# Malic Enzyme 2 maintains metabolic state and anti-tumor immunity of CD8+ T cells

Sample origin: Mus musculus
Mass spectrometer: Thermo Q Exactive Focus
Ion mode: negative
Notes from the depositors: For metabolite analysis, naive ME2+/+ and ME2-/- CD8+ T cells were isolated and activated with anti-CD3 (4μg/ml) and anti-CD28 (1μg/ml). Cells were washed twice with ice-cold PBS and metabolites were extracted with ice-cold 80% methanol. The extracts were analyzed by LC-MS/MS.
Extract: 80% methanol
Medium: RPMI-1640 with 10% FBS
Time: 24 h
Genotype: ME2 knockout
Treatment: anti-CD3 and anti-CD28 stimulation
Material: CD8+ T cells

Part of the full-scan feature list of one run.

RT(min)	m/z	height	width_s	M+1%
15.01	627.019	1.1e6	34	-
15.01	548.908	8.1e5	10	-
15.01	814.498	8.0e5	30	-
15.01	630.911	8.0e5	10	-
15.01	912.953	6.8e5	38	-
15.01	155.033	6.6e5	36	-
15.01	346.065	6.3e5	8	-
15.01	283.029	6.3e5	15	-
15.01	129.006	6.2e5	9	-
15.01	821.464	4.8e5	16	-
15.03	128.005	1.6e6	45	-
15.03	620.025	1.6e6	38	-
15.03	967.969	1.1e6	29	-
15.03	970.995	1.1e6	30	-
15.03	866.034	7.4e5	26	-
15.03	715.982	7.1e5	9	-
15.03	605.005	5.8e5	39	-
15.03	306.019	5.2e5	8	-
15.03	652.893	5.1e5	11	-
15.05	833.487	1.3e6	32	-
15.05	576.999	1.2e6	27	-
15.05	616.498	1.2e6	25	-
15.05	402.995	7.8e5	10	-
15.05	718.048	7.4e5	14	-
15.05	950.930	6.7e5	11	-
15.05	608.988	5.8e5	21	-
15.05	141.004	5.5e5	48	-
15.07	756.041	1.3e6	7	-
15.07	768.481	1.1e6	26	-
15.07	73.000	1.1e6	19	-
15.07	171.139	1.1e6	184	-
15.07	885.966	1.1e6	22	-
15.07	662.011	8.6e5	22	-
15.07	938.976	5.9e5	9	-
15.07	686.979	5.6e5	10	-
15.07	138.020	5.5e5	52	-
15.07	748.989	5.3e5	15	-
15.07	171.103	5.1e5	10	-
15.07	937.502	4.9e5	14	-
15.09	305.038	1.4e6	10	-
15.09	673.993	1.2e6	37	-
15.09	902.965	1.2e6	33	-
15.09	945.011	9.5e5	16	-
15.09	932.487	8.4e5	34	-
15.09	504.944	8.4e5	11	-
15.09	763.966	7.6e5	11	-
15.09	720.012	7.5e5	23	-
15.09	872.541	6.9e5	14	-
15.09	96.757	5.4e5	7	-
15.11	796.998	2.2e6	25	-
15.11	478.976	2.0e6	44	-
15.11	413.004	2.0e6	45	-
15.11	690.991	1.7e6	31	-
15.11	925.020	1.3e6	23	-
15.11	892.029	1.2e6	30	-
15.11	927.971	1.1e6	21	-
15.11	645.017	8.9e5	19	-
15.11	340.990	8.5e5	30	-
15.11	412.993	7.7e5	41	-
15.11	851.529	5.6e5	10	-
15.11	608.930	4.8e5	8	-
15.11	390.001	4.5e5	16	-
15.11	830.991	4.1e5	7	-
15.13	915.489	1.3e6	21	-
15.13	832.944	7.3e5	29	-
15.13	987.015	7.0e5	18	-
15.13	551.953	6.7e5	9	-
15.13	141.033	4.2e5	16	-
15.15	920.003	1.7e6	25	-
15.15	874.488	1.4e6	23	-
15.15	83.025	1.1e6	7	-
15.15	961.002	9.7e5	29	89
15.15	422.994	7.6e5	31	-
15.15	732.494	7.1e5	17	-
15.15	600.972	4.7e5	10	-
15.17	888.991	1.9e6	34	-
15.17	710.482	1.6e6	36	-
15.17	843.018	1.5e6	9	-
15.17	947.033	1.3e6	29	-
15.17	673.029	1.2e6	18	-
15.17	933.030	1.1e6	16	-
15.17	649.990	1.1e6	17	-
15.17	388.023	1.0e6	34	-
15.17	866.978	8.7e5	30	-
15.17	533.991	8.1e5	31	-
15.17	845.968	8.0e5	31	53
15.17	756.999	4.4e5	9	-
15.19	305.034	1.7e6	22	-
15.19	851.028	1.4e6	11	-
15.19	781.005	1.4e6	24	-
15.19	756.497	1.4e6	17	-
15.19	905.012	1.4e6	32	-
15.19	73.000	1.3e6	16	-
15.19	82.111	1.2e6	36	-
15.19	387.051	9.6e5	24	-
15.19	494.996	8.6e5	39	-
15.19	143.108	6.9e5	254	-
15.19	925.522	6.1e5	15	-
15.19	127.997	5.7e5	15	-
15.19	631.957	5.5e5	9	-
